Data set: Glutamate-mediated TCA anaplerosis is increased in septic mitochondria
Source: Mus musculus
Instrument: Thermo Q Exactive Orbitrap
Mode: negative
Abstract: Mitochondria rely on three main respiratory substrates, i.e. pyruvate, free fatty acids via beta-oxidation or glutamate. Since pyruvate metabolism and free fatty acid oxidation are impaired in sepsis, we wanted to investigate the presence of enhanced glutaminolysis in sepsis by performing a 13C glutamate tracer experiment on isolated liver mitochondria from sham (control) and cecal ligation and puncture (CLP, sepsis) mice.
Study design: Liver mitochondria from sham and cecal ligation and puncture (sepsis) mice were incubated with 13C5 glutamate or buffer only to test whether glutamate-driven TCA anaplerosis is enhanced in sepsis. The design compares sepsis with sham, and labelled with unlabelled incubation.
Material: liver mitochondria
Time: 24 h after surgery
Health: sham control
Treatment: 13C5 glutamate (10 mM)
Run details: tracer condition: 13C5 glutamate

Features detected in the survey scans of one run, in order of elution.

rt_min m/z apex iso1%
19.76 93.035 6.7e5 -
19.78 122.025 1.1e6 -
19.78 87.009 4.5e5 -
19.79 170.083 1.4e6 8
19.80 241.106 4.6e6 -
19.80 214.182 3.8e6 -
19.80 185.044 1.4e6 -
19.80 171.067 5.5e5 10
19.80 127.077 4.3e5 10
19.80 267.047 2.5e5 -
19.81 135.045 3.0e5 -
19.82 119.035 2.2e5 -
19.99 296.185 4.2e5 -
20.03 115.040 3.3e5 -
20.03 357.313 2.3e5 23
20.06 110.976 2.1e6 -
20.06 119.035 2.4e5 -
20.14 96.960 2.0e6 -
20.15 311.141 1.2e6 19
20.22 221.140 6.6e5 -
20.24 169.087 4.5e5 10
20.26 282.949 2.4e5 -
20.28 145.087 2.5e6 -
20.30 144.103 8.2e5 -
20.30 172.098 7.0e5 -
20.30 183.103 4.3e5 12
20.30 321.229 3.8e5 -
20.30 241.074 2.3e5 -
20.35 203.129 1.1e6 12
20.37 228.198 2.9e5 -
20.38 197.096 2.2e5 -
20.38 119.035 2.1e5 -
20.41 215.185 5.1e5 -
20.41 200.946 4.3e5 -
20.42 227.091 8.3e5 -
20.47 244.156 3.1e6 13
20.47 145.087 3.1e6 -
20.47 326.159 2.2e5 -
20.54 213.964 2.2e5 -
20.64 103.040 4.2e6 -
20.65 390.171 3.9e5 15
20.65 404.187 3.5e5 19
20.67 198.114 1.8e6 11
20.75 134.047 8.9e5 -
20.75 125.097 7.1e5 8
20.75 300.219 4.1e5 19
20.75 119.035 2.1e5 -
20.76 187.098 4.1e6 -
20.76 686.142 1.0e6 27
20.76 708.123 3.3e5 24
20.77 209.080 1.9e6 10
20.78 291.083 4.6e5 12
20.80 188.101 3.7e5 11
20.83 151.077 3.0e5 -
20.88 214.182 3.5e6 -
20.93 411.397 4.2e5 31
20.98 367.136 2.0e5 -
20.99 253.106 2.8e6 13
20.99 285.133 8.6e5 -
20.99 193.085 8.5e5 9
20.99 335.110 5.9e5 -
21.01 135.045 3.3e6 -
21.03 172.106 2.5e6 5
21.03 141.092 1.8e6 9
21.03 113.097 3.3e5 -
21.03 183.103 3.3e5 -
21.03 119.035 2.3e5 -
21.04 103.040 4.6e6 -
21.04 280.160 3.3e5 -
21.05 89.025 9.7e5 -
21.05 173.130 2.2e5 -
21.06 256.229 1.2e6 -
21.06 186.114 6.7e5 10
21.06 209.068 2.6e5 -
21.08 217.049 1.6e6 10
21.13 244.156 9.2e5 13
21.14 165.979 2.5e5 -
21.17 119.035 1.9e5 -
21.21 125.061 2.5e5 -
21.23 228.161 2.0e5 -
21.25 269.089 3.2e5 -
21.25 287.243 2.5e5 -
21.25 173.119 2.4e5 -
21.36 119.035 2.0e5 -
21.37 103.040 4.9e6 -
21.37 339.302 9.8e5 21
21.37 168.067 3.7e5 -
21.37 400.327 3.2e5 -
21.37 214.145 3.0e5 15
21.37 375.279 2.6e5 -
21.40 399.324 1.3e6 -
21.42 103.040 4.8e6 -
21.42 159.099 2.0e5 -
21.46 357.313 3.7e5 24
21.49 227.130 2.7e5 12
21.49 159.099 2.6e5 -
21.50 139.077 8.7e5 10
21.51 197.119 7.8e5 -
21.54 500.416 2.6e5 -
21.58 499.413 8.4e5 -
21.61 159.099 9.2e5 -
21.61 127.015 8.8e5 -
21.61 75.009 6.2e5 -
21.62 728.151 2.7e5 -
21.63 405.113 3.1e5 -
21.65 127.015 8.8e5 -
21.65 122.025 5.9e5 -
21.65 285.133 4.8e5 17
21.67 244.081 7.8e5 -
21.67 121.030 6.9e5 -
21.67 605.291 2.7e5 -
21.67 279.053 2.4e5 -
21.68 423.199 1.0e6 -
21.69 323.109 1.3e6 -
21.70 523.288 1.7e6 28
21.70 705.378 4.3e5 37
21.71 161.107 1.5e6 9
21.71 75.009 5.9e5 -
21.72 217.062 4.4e5 -
21.72 424.202 2.0e5 -
21.73 505.202 2.1e5 -
21.74 159.109 2.2e5 -
21.76 121.030 7.0e5 -
21.78 145.087 1.2e6 -
21.88 245.097 4.5e5 12
21.89 103.040 3.3e6 -
21.91 184.098 7.5e5 8
21.97 145.087 2.6e6 8
21.97 186.114 8.7e5 -
21.97 256.120 3.4e5 -
21.97 115.077 3.0e5 -
22.06 253.051 8.4e5 18
22.07 183.005 2.4e5 -
22.08 139.077 6.1e5 -
22.09 103.040 4.5e6 -
22.09 197.119 5.7e5 14
22.12 201.114 2.4e5 -
22.13 121.030 8.7e5 -
22.14 393.290 2.1e5 -
22.14 103.040 3.5e6 -
22.17 357.313 2.3e6 -
22.17 517.424 5.1e5 -
22.20 207.013 9.9e5 10
22.20 218.140 8.3e5 -
22.20 358.316 5.1e5 10
22.20 214.145 2.4e5 15
22.20 151.040 2.1e5 -
22.31 145.087 2.0e6 -
22.32 158.119 8.2e5 -
22.33 208.135 2.8e5 -
22.37 268.229 2.0e5 17
22.38 144.103 3.9e5 9
22.38 297.219 2.0e5 18
22.39 103.040 4.1e6 -
22.41 240.161 2.8e5 15
22.43 242.177 2.5e5 19
22.44 228.161 7.1e5 15
22.45 103.040 4.7e6 -
22.45 216.125 4.5e5 12
22.45 85.030 3.5e5 -
22.45 225.114 2.2e5 -
22.46 173.082 3.8e6 9
22.46 255.086 1.1e6 12
22.46 244.156 3.9e5 14
22.46 337.089 2.4e5 -
22.51 172.106 2.0e5 -
22.52 75.009 7.0e5 -
22.53 156.103 4.4e6 -
22.59 103.040 3.8e6 -
22.59 128.108 1.1e6 7
22.59 294.133 3.4e5 -
22.59 170.119 2.2e5 -
22.59 173.130 2.1e5 -
22.59 274.167 2.0e5 19
22.60 288.182 4.1e6 15
22.60 264.138 2.7e5 17
22.61 388.272 6.2e5 19
22.61 198.114 3.7e5 10
22.61 159.106 2.6e5 -
22.72 279.082 1.1e6 15
22.75 143.072 2.4e5 -
22.75 99.009 2.3e5 -
22.77 223.021 1.8e6 -
22.84 240.125 1.0e6 14
22.87 548.339 2.7e5 -
22.88 388.229 4.1e5 24
22.88 448.250 2.0e5 28
22.90 284.224 1.0e6 17
22.91 201.114 5.3e5 -
22.92 518.427 2.7e5 22
22.95 357.313 4.9e6 23
22.95 174.114 2.6e5 -
22.95 196.062 2.2e5 -
22.95 119.035 2.0e5 -
22.96 103.040 4.5e6 -
22.96 110.976 2.3e6 -
22.96 145.087 1.7e6 -
22.96 127.015 1.3e6 -
22.96 517.424 9.1e5 -
22.96 122.025 8.3e5 -
